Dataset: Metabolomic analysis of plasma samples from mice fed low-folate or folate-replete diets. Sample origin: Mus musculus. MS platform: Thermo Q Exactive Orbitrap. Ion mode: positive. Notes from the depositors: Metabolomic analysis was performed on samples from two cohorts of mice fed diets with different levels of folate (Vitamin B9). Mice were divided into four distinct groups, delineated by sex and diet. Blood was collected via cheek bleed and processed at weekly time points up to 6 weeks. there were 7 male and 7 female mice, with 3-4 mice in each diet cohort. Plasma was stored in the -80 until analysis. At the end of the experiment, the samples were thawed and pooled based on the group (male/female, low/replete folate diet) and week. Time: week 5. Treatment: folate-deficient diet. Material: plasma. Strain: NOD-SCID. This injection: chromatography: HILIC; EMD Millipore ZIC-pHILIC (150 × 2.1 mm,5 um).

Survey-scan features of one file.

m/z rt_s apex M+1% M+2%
85.076 7 2.2e6 - -
89.060 9 5.6e6 - -
85.076 18 2.2e6 - -
112.087 19 1.3e6 - -
89.060 29 6.0e6 - -
73.065 29 4.7e6 - -
136.105 29 3.3e6 - -
114.091 32 3.4e6 - -
85.076 34 3.2e6 - -
85.076 46 1.2e6 - -
85.076 50 1.9e6 - -
89.060 52 5.6e6 - -
136.105 52 3.4e6 - -
146.980 56 1.4e6 - -
85.076 66 2.3e6 - -
89.060 70 6.4e6 - -
85.076 78 2.4e6 - -
144.982 85 3.3e6 - -
146.980 85 1.5e6 - -
627.534 90 3.9e6 48 11
904.589 90 3.6e6 49 19
887.563 90 1.5e6 45 26
885.366 91 9.7e6 58 17
902.393 91 8.5e6 58 19
869.371 91 3.3e6 56 21
87.063 93 2.4e6 - -
549.416 93 1.9e6 57 -
89.616 93 1.9e6 - -
84.284 94 1.3e7 - -
86.951 94 7.0e6 - -
607.458 94 2.8e6 78 -
578.437 94 2.5e6 60 -
665.499 94 2.2e6 78 -
730.536 94 1.5e6 35 -
854.567 94 1.4e6 63 -
723.541 94 1.4e6 88 -
636.478 95 2.9e6 59 -
694.519 95 2.6e6 54 -
674.286 95 1.5e6 33 -
764.520 95 1.4e6 - -
792.587 95 1.3e6 65 -
770.566 95 1.2e6 55 -
782.567 96 1.5e8 48 -
806.568 96 1.4e8 50 -
832.584 96 1.8e7 55 -
780.552 96 1.3e7 46 -
756.552 96 1.2e7 45 -
89.618 96 6.8e6 - -
804.552 96 4.6e6 53 -
830.569 96 4.5e6 60 -
87.063 96 3.5e6 - -
89.729 96 3.3e6 - -
89.616 96 1.9e6 - -
768.588 96 1.7e6 - -
89.842 96 1.4e6 - -
766.572 96 1.3e6 - -
768.552 96 1.3e6 - -
784.582 97 8.7e7 44 -
834.599 97 3.5e7 52 20
125.000 97 3.8e6 - -
84.395 97 1.7e6 - -
773.587 98 1.9e6 - -
92.732 98 1.6e6 - -
312.326 98 1.2e6 - -
758.567 99 3.0e8 46 28
84.285 99 1.5e7 - -
84.396 99 6.6e6 - -
732.552 99 4.5e6 48 -
84.283 99 3.8e6 - -
87.175 99 3.4e6 - -
796.583 99 2.3e6 - -
87.287 99 1.7e6 - -
86.950 101 2.0e6 - -
744.553 101 1.8e6 66 -
90.177 101 1.5e6 - -
786.598 102 1.3e8 46 16
810.599 102 6.4e7 52 28
393.286 102 4.6e7 21 3
703.573 102 6.0e6 43 14
87.399 102 5.7e6 - -
772.583 102 5.2e6 - -
310.310 102 4.0e6 19 -
263.237 102 3.6e6 20 -
734.568 102 3.2e6 47 -
563.551 102 3.1e6 45 -
90.066 102 2.9e6 - -
87.511 102 2.7e6 - -
84.508 102 2.7e6 - -
701.558 102 2.1e6 52 -
758.639 102 1.9e6 - -
820.583 102 1.9e6 46 -
794.603 102 1.8e6 - -
338.341 102 1.4e6 - -
84.620 102 1.3e6 - -
282.279 103 8.3e7 20 2
376.259 103 3.2e7 22 3
280.263 103 3.0e7 19 -
125.000 103 4.0e6 - -
315.174 103 1.5e6 - -
561.535 103 1.4e6 46 -
256.263 104 4.0e6 16 -
254.248 104 1.5e6 - -
87.398 104 1.2e6 - -
184.073 105 3.0e7 - -
550.388 105 4.1e6 32 -
538.387 105 3.2e6 - -
552.403 105 2.6e6 33 -
265.252 105 2.4e6 18 -
279.232 105 1.6e6 - -
571.360 105 1.6e6 - -
299.138 105 1.4e6 - -
800.614 105 1.4e6 46 -
280.136 106 6.8e6 16 -
239.164 106 3.4e6 22 -
585.271 106 2.7e6 41 -
219.195 106 2.2e6 - -
278.248 106 1.7e6 - -
549.375 106 1.5e6 - -
453.368 107 1.4e6 - -
526.293 109 3.3e6 33 -
524.371 110 2.0e8 28 5
568.339 110 6.4e7 34 7
546.357 110 2.6e7 33 -
548.373 110 4.6e6 - -
125.000 110 4.5e6 - -
479.296 110 1.3e6 - -
539.390 110 1.2e6 - -
544.340 111 1.1e8 31 -
115.112 111 2.9e7 7 -
502.293 111 3.3e6 36 -
228.196 111 2.5e6 - -
522.356 112 1.3e8 29 -
191.164 112 1.1e8 11 1
173.154 112 7.4e6 12 6
510.355 112 5.8e6 28 -
208.191 112 3.6e6 - -
156.138 112 2.9e6 - -
100.076 112 2.1e6 - -
508.340 112 1.7e6 - -
426.357 112 1.4e6 - -
158.154 112 1.2e6 - -
520.340 113 3.4e8 - -
542.324 113 5.8e6 30 -
478.293 113 3.1e6 - -
185.077 113 1.6e6 - -
125.000 114 4.3e6 - -
454.293 114 2.8e6 26 -
482.361 114 1.8e6 - -
400.341 114 1.7e6 - -
478.330 114 1.3e6 - -
992.674 114 1.3e6 - -
520.299 115 2.3e6 25 -
237.149 115 2.3e6 - -
296.131 115 1.5e6 - -
496.340 117 4.7e8 28 5
521.343 117 9.7e7 - -
494.324 117 1.5e7 26 -
482.324 117 4.8e6 27 -
269.099 117 1.6e6 - -
84.508 117 1.4e6 - -
254.211 117 1.4e6 - -
251.185 117 1.4e6 - -
518.323 118 6.5e6 33 -
125.000 118 4.4e6 - -
991.670 118 2.2e6 - -
163.133 118 1.4e6 - -
476.306 118 1.2e6 - -
496.310 119 2.7e6 - -
468.309 121 2.5e6 - -
149.117 122 2.4e7 7 -
131.107 122 4.4e6 8 -
432.280 122 2.7e6 28 -
512.335 124 1.9e6 - -
226.180 125 5.3e7 15 -
388.254 125 4.4e6 19 -
198.185 125 3.2e6 - -
180.175 125 3.1e6 - -
193.144 125 1.7e6 - -
135.102 126 4.2e8 5 1
89.060 126 4.6e7 6 -
73.065 126 4.1e7 4 -
117.091 126 2.9e7 7 -
114.091 126 2.5e7 8 -
244.191 126 1.6e7 18 -
130.086 126 1.2e7 9 -
208.170 126 1.5e6 - -
200.128 126 1.4e6 - -
344.228 127 5.9e6 16 82
327.201 127 2.1e6 - -
89.060 128 6.1e7 4 -
136.105 128 2.9e7 3 -
152.128 128 1.1e7 11 -
312.218 128 5.2e6 12 -
135.096 128 3.2e6 - -
135.106 128 2.0e6 - -
91.075 128 1.4e6 - -
135.143 128 1.4e6 - -
157.084 128 1.3e6 - -
300.201 129 7.2e6 14 -
135.059 129 1.6e6 - -
283.175 130 9.9e6 12 -
212.165 130 5.9e6 11 -
230.175 130 1.5e6 - -
302.196 132 3.2e8 17 2
239.149 132 5.7e7 10 1
248.222 132 1.9e7 14 -
256.175 132 7.1e6 11 -
133.086 132 3.1e6 - -
222.058 132 2.5e6 - -
310.201 132 2.2e6 - -
102.091 132 2.0e6 - -
265.164 132 1.9e6 - -
380.255 132 1.6e6 31 -
177.112 132 1.5e6 - -
188.074 132 1.4e6 - -
827.748 133 2.0e7 124 -
218.102 133 1.8e7 10 -
130.050 133 8.1e6 5 -
833.424 133 7.3e6 154 -
172.060 133 2.6e6 - -
198.149 133 2.0e6 - -
402.212 133 1.8e6 - -
200.092 133 1.3e6 - -
136.105 134 1.1e7 - -
196.126 135 1.7e6 - -
124.087 136 2.6e6 - -
247.166 137 2.7e6 15 -
835.073 137 1.3e6 51 -
195.123 139 1.9e7 - -
125.071 139 2.3e6 - -
835.409 141 1.6e6 92 -
120.081 141 1.2e6 - -
246.206 144 1.2e7 14 -
124.087 146 3.0e6 - -
144.982 146 2.8e6 - -
169.097 151 1.4e6 10 -
138.091 153 1.4e6 12 -
114.091 157 4.3e6 - -
144.982 157 2.9e6 - -
135.102 158 5.6e7 - -
151.097 160 7.4e6 7 -
117.091 160 4.2e6 - -
125.071 161 2.8e6 - -
194.081 167 5.3e6 - -
204.087 167 5.2e6 10 -
202.180 170 1.9e8 12 1
162.076 170 1.6e6 10 -
85.076 171 4.7e6 - -
158.045 171 2.2e6 8 -
112.087 171 1.4e6 - -
202.190 173 1.4e6 - -
202.172 173 1.2e6 - -
89.060 175 6.3e6 - -
123.055 181 6.9e7 6 -
124.087 182 2.6e6 - -
171.113 183 2.6e6 - -
154.050 183 2.2e6 8 -
136.039 186 1.9e6 - -
247.108 189 2.6e6 14 -
246.170 190 4.3e6 12 -
124.087 190 2.5e6 - -
153.066 192 1.0e7 8 -
130.086 195 6.1e6 7 -
125.071 196 2.8e6 - -
144.982 197 5.4e6 5 43
124.087 197 2.4e6 - -
148.097 197 2.3e6 7 -
149.023 197 1.8e6 - -
84.285 197 1.3e6 - -
135.102 199 4.7e7 0 -
130.086 199 6.5e6 7 -
170.118 199 1.7e6 - -
128.071 200 1.3e6 7 -
73.065 203 5.0e6 - -
134.081 209 7.9e6 - -
84.285 209 1.2e6 - -
116.071 212 3.0e6 6 -
106.086 212 2.6e6 5 -
85.076 212 1.8e6 - -
154.061 214 1.3e6 8 16
125.071 219 2.4e6 - -
232.154 221 2.3e7 12 -
144.982 226 3.8e6 - -
149.023 226 2.0e6 - -
168.066 230 1.9e6 9 -
135.102 232 4.1e7 - -
150.055 232 1.6e6 - -
85.076 233 2.4e6 - -
134.060 236 1.6e6 - -
135.102 237 4.7e7 7 -
73.065 237 5.2e6 - -
124.087 241 3.2e6 - -
134.060 243 6.5e6 - -
144.982 246 3.9e6 - -
114.091 246 3.3e6 - -
146.980 246 1.7e6 - -
139.050 251 1.2e6 - -
130.050 252 1.7e6 - -
124.087 256 2.8e6 - -
230.140 258 1.4e6 - -
125.071 259 2.6e6 - -
139.050 260 7.5e6 7 -
114.055 260 6.6e6 - -
125.071 263 2.7e6 - -
73.065 269 4.6e6 - -
117.091 269 3.0e6 - -
139.050 270 3.4e6 - -
124.087 270 3.0e6 - -
125.071 272 2.7e6 - -
73.065 275 5.3e6 - -
135.102 276 4.5e7 - -
176.092 277 1.3e8 8 1
130.050 277 2.4e7 6 -
130.086 277 1.1e7 8 -
84.044 277 4.0e6 5 -
258.170 278 1.6e7 14 1
124.087 278 2.9e6 - -
117.091 280 3.3e6 - -
159.065 280 2.6e6 9 -
114.066 282 6.1e7 4 -
117.085 282 2.6e7 4 -
73.065 282 4.9e6 - -
218.139 283 2.0e7 11 -
120.081 283 3.5e6 - -
166.073 283 1.6e6 - -
220.118 284 8.5e6 10 -
226.082 289 2.7e6 11 -
162.076 291 3.8e6 8 -
125.071 292 2.6e6 - -
121.084 293 3.4e6 - -
146.980 297 2.0e6 - -
135.102 298 4.9e7 - -
73.065 298 5.0e6 - -
118.065 299 1.9e6 9 -
149.060 299 1.8e6 12 -
84.284 301 1.4e6 - -
166.086 302 1.0e8 10 -
120.081 302 1.0e8 8 -
131.049 302 1.7e6 10 -
882.774 302 1.4e6 149 -
129.105 303 5.4e7 - -
176.114 303 5.1e7 - -
128.101 303 3.6e6 - -
111.081 303 1.9e6 - -
103.054 303 1.8e6 8 -
175.110 304 4.2e6 - -
229.155 304 1.7e6 - -
84.285 304 1.4e6 - -
114.091 306 3.2e6 - -
152.128 306 1.5e6 - -
212.095 310 6.4e7 - -
827.748 310 1.0e7 - -
834.092 311 3.7e6 - -
120.102 311 1.5e6 - -
121.084 312 5.8e6 - -
828.751 313 5.5e6 - -
213.099 316 4.7e6 - -
214.091 316 2.8e6 - -
125.071 316 2.6e6 - -
828.083 317 1.3e7 20 -
73.065 317 4.7e6 - -
112.051 317 4.7e6 - -
834.426 317 2.0e6 - -
152.128 317 1.2e6 - -
835.073 318 1.8e6 135 -
171.113 321 2.7e6 - -
833.424 322 3.5e6 - -
124.087 322 2.6e6 - -
112.051 323 6.9e6 5 10
144.982 323 5.0e6 - -
125.071 323 2.6e6 - -
132.102 324 2.6e6 - -
132.102 329 1.7e7 - -
86.096 329 8.0e6 - -
92.110 331 2.3e6 - -
132.102 334 4.7e7 9 -
73.065 335 4.1e6 - -
247.167 335 2.0e6 - -
87.100 336 1.8e6 - -
102.066 336 1.3e6 - -
262.165 337 1.3e6 - -
132.102 338 8.3e7 5 -
92.110 339 6.7e6 - -
76.076 342 7.5e6 - -
139.119 343 1.8e7 1 -
73.065 343 4.3e6 - -
209.092 343 1.6e6 13 -
132.102 344 9.2e7 7 1
86.096 344 4.4e7 0 -
871.780 348 3.0e6 85 -
76.076 349 4.0e7 - -
151.144 352 6.8e6 6 -
125.071 352 2.0e6 - -
76.076 353 5.1e7 3 -
144.982 353 4.9e6 - -
172.170 353 1.4e6 14 -
135.102 354 4.8e7 - -
137.046 356 1.2e6 - -
89.060 357 5.4e6 - -
202.119 357 2.4e6 10 75
